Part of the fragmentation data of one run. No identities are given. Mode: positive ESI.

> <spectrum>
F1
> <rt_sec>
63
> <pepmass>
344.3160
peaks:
130.9320 = 4%
157.0991 = 4%
163.0755 = 5%
174.9884 = 4%
186.9962 = 6%
245.2263 = 4%
251.0435 = 6%
263.2362 = 14%
299.1258 = 10%
299.2137 = 15%
299.2345 = 5%
299.2571 = 57%
327.0765 = 100%
344.3162 = 32%
//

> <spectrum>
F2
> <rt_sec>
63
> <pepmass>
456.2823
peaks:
59.0616 = 6%
88.1120 = 10%
156.1374 = 6%
313.2373 = 6%
327.0740 = 5%
327.0951 = 3%
337.1774 = 3%
372.2028 = 3%
372.2332 = 3%
372.3087 = 100%
456.2845 = 38%
//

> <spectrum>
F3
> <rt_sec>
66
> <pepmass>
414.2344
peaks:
95.0496 = 3%
119.0848 = 15%
129.0538 = 2%
133.0639 = 9%
135.0798 = 13%
149.0951 = 2%
171.1141 = 3%
199.1107 = 3%
207.1000 = 10%
247.1332 = 3%
263.1270 = 52%
397.2000 = 100%
401.2984 = 5%
414.2376 = 17%
//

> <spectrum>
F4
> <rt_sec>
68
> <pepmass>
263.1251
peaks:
67.0630 = 11%
83.0503 = 20%
101.0046 = 14%
119.0154 = 34%
127.0907 = 20%
135.0801 = 21%
143.0589 = 22%
149.1446 = 16%
161.0607 = 11%
179.0746 = 77%
193.0931 = 25%
221.0883 = 26%
245.2242 = 21%
263.1268 = 100%
//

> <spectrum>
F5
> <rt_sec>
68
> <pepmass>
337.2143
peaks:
59.0616 = 78%
115.0511 = 9%
133.0642 = 53%
144.1074 = 8%
149.0216 = 47%
159.1153 = 17%
181.0423 = 7%
187.1102 = 9%
205.0829 = 9%
209.0822 = 7%
274.2892 = 19%
279.0985 = 8%
279.1656 = 5%
337.2164 = 100%
//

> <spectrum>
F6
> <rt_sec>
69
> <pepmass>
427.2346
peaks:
59.0617 = 9%
133.0648 = 5%
135.0797 = 12%
136.0833 = 6%
207.0996 = 9%
208.1030 = 10%
218.1196 = 3%
263.1273 = 7%
264.1302 = 11%
339.2545 = 6%
397.2016 = 14%
398.2041 = 64%
398.3244 = 100%
427.2324 = 13%
//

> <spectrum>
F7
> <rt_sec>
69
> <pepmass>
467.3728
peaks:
157.1053 = 4%
263.1277 = 6%
264.1282 = 7%
291.2311 = 6%
339.2499 = 4%
374.2969 = 6%
397.2054 = 9%
398.2055 = 49%
398.3242 = 100%
427.1334 = 9%
427.1741 = 5%
427.2194 = 3%
427.2449 = 13%
449.3468 = 7%
//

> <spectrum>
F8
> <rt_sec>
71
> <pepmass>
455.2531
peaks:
59.0612 = 50%
133.0627 = 4%
135.0766 = 9%
157.0948 = 4%
207.0980 = 10%
263.1276 = 26%
397.1992 = 100%
425.3191 = 5%
435.1544 = 29%
442.2597 = 39%
442.2964 = 8%
442.3206 = 5%
442.3520 = 34%
455.2492 = 14%
//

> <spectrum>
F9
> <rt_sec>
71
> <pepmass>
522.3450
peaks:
124.9982 = 2%
184.0723 = 49%
185.0754 = 21%
186.0768 = 12%
478.3192 = 4%
504.3295 = 3%
512.3330 = 9%
522.3444 = 100%
//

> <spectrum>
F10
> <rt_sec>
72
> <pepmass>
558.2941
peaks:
86.0964 = 1%
162.9542 = 4%
337.2748 = 1%
385.2728 = 2%
473.2038 = 2%
499.2198 = 21%
515.3522 = 1%
522.3436 = 1%
526.2926 = 2%
526.3392 = 1%
532.2792 = 10%
532.3835 = 1%
556.5036 = 1%
558.2943 = 100%
//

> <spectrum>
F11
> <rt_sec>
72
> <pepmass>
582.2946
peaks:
104.1070 = 1%
146.9806 = 2%
162.9541 = 3%
361.2720 = 2%
383.2540 = 3%
507.2467 = 24%
523.2199 = 22%
558.2968 = 2%
566.3194 = 38%
582.2941 = 100%
//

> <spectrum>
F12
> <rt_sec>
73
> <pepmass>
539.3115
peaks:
146.9806 = 3%
184.0722 = 5%
240.0984 = 3%
311.2557 = 4%
337.2755 = 2%
448.3522 = 3%
457.2315 = 59%
464.3185 = 3%
473.2062 = 3%
482.3222 = 23%
516.2360 = 3%
516.3050 = 100%
//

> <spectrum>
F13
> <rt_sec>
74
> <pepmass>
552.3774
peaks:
104.1059 = 4%
184.0720 = 18%
240.0995 = 6%
337.2749 = 4%
473.1943 = 5%
483.2581 = 6%
492.2847 = 11%
494.3241 = 70%
523.2343 = 4%
528.3325 = 12%
535.3887 = 4%
542.3212 = 10%
546.3457 = 100%
552.3774 = 11%
//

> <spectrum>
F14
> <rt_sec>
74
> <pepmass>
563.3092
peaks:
104.1062 = 23%
184.0725 = 32%
240.0962 = 20%
343.1927 = 17%
494.3228 = 100%
526.3281 = 24%
528.3325 = 16%
542.3211 = 18%
544.3459 = 24%
546.3445 = 97%
551.3137 = 15%
552.3574 = 29%
552.3916 = 14%
563.3064 = 27%
//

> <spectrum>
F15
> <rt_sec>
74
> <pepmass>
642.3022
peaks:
104.1077 = 3%
184.0716 = 20%
343.1941 = 6%
523.2117 = 3%
526.2585 = 5%
526.3253 = 8%
544.3383 = 100%
582.2867 = 21%
602.3236 = 6%
602.3891 = 7%
642.3068 = 86%
//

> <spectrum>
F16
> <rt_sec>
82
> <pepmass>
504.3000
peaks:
203.1781 = 1%
269.2242 = 2%
287.2366 = 2%
330.2767 = 3%
332.2823 = 2%
361.2725 = 35%
362.2762 = 6%
363.2791 = 21%
445.2307 = 8%
484.2804 = 9%
486.2857 = 11%
487.1982 = 3%
502.2903 = 50%
504.2978 = 100%
//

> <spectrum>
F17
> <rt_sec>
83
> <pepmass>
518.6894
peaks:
104.1062 = 7%
146.9807 = 23%
184.0719 = 57%
313.2726 = 31%
361.2720 = 8%
363.2781 = 29%
459.2460 = 79%
473.1970 = 50%
474.1948 = 12%
486.2835 = 14%
500.3209 = 6%
502.3286 = 15%
504.2959 = 100%
504.3352 = 14%
//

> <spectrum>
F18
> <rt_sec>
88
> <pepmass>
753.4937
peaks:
547.3294 = 16%
732.5421 = 100%
//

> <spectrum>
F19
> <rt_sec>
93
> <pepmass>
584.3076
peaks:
104.1058 = 2%
124.9989 = 2%
184.0722 = 47%
185.0756 = 2%
421.2303 = 4%
479.3281 = 2%
496.3387 = 11%
497.3398 = 37%
525.2356 = 17%
549.4477 = 2%
552.3422 = 12%
570.3523 = 100%
584.3086 = 84%
//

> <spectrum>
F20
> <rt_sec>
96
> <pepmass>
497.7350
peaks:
86.0972 = 4%
104.1072 = 16%
105.1104 = 5%
124.9994 = 8%
184.0724 = 100%
185.0754 = 26%
313.2719 = 2%
314.2758 = 5%
479.3312 = 34%
495.7533 = 3%
//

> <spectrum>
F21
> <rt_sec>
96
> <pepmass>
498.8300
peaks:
86.0969 = 3%
104.1070 = 11%
105.1102 = 4%
124.9992 = 10%
184.0727 = 100%
185.0754 = 36%
186.0769 = 17%
314.2757 = 7%
315.2784 = 2%
420.2569 = 2%
479.3305 = 12%
480.3334 = 20%
481.3396 = 3%
//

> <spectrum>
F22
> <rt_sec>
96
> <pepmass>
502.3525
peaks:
104.1065 = 2%
184.0728 = 10%
185.0748 = 5%
186.0786 = 6%
315.2755 = 2%
361.2727 = 3%
443.2742 = 11%
479.3321 = 3%
480.3306 = 12%
498.3429 = 100%
499.3479 = 22%
502.3474 = 30%
//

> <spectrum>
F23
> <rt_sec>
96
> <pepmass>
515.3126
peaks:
104.1073 = 55%
184.0709 = 12%
240.0988 = 10%
313.2735 = 31%
443.2719 = 34%
449.1961 = 21%
478.2594 = 20%
478.3263 = 77%
480.3351 = 10%
498.3424 = 100%
499.3477 = 25%
502.2895 = 9%
502.3441 = 68%
515.3120 = 45%
//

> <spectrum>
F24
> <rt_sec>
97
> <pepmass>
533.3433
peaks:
124.9985 = 3%
184.0722 = 67%
504.3430 = 5%
515.3143 = 5%
522.3516 = 35%
533.3419 = 100%
//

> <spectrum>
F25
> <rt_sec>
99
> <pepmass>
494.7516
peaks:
104.1064 = 16%
124.9978 = 9%
183.0382 = 9%
184.0716 = 100%
229.0005 = 17%
313.2693 = 7%
379.1058 = 7%
393.1686 = 7%
435.1691 = 14%
436.1642 = 13%
449.1999 = 10%
477.2159 = 18%
478.2256 = 13%
478.3225 = 44%
//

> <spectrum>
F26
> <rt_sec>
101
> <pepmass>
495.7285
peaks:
86.0972 = 5%
104.1074 = 24%
124.9995 = 8%
184.0727 = 100%
258.1093 = 3%
313.2733 = 9%
419.2548 = 3%
478.3286 = 55%
//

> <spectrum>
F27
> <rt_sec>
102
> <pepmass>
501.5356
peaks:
124.9995 = 9%
184.0726 = 100%
313.2712 = 10%
419.2510 = 4%
442.2768 = 3%
478.3275 = 27%
496.3382 = 61%
//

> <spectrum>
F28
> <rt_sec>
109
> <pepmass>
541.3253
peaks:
104.1066 = 12%
184.0717 = 13%
185.0749 = 2%
240.0981 = 2%
339.2188 = 2%
339.2870 = 7%
429.3175 = 100%
445.2719 = 3%
475.2116 = 9%
501.2282 = 3%
504.2728 = 5%
504.3420 = 21%
523.3593 = 5%
//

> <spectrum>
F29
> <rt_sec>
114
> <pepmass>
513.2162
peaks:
184.0726 = 3%
250.9817 = 2%
308.2928 = 2%
339.2885 = 29%
457.1509 = 100%
462.2973 = 8%
480.3071 = 31%
480.3430 = 18%
513.2125 = 34%
//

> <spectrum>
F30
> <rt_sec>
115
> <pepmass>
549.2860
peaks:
59.0619 = 12%
104.1065 = 11%
119.0861 = 4%
125.0002 = 5%
184.0719 = 91%
185.0756 = 20%
457.1499 = 100%
480.3052 = 5%
489.2341 = 4%
490.2388 = 17%
513.2133 = 32%
513.3658 = 17%
531.3622 = 22%
532.2758 = 13%
//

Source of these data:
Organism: Mus musculus
Sample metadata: material: plasma; treatment: maternal control diet plus BPA; time: 10 months
Dataset: Metabolomics Workbench ST000670 - GNPS - Exposure to high fat diets and bisphenol
Tags: Metabolomics Workbench, ST000670, MS analysis
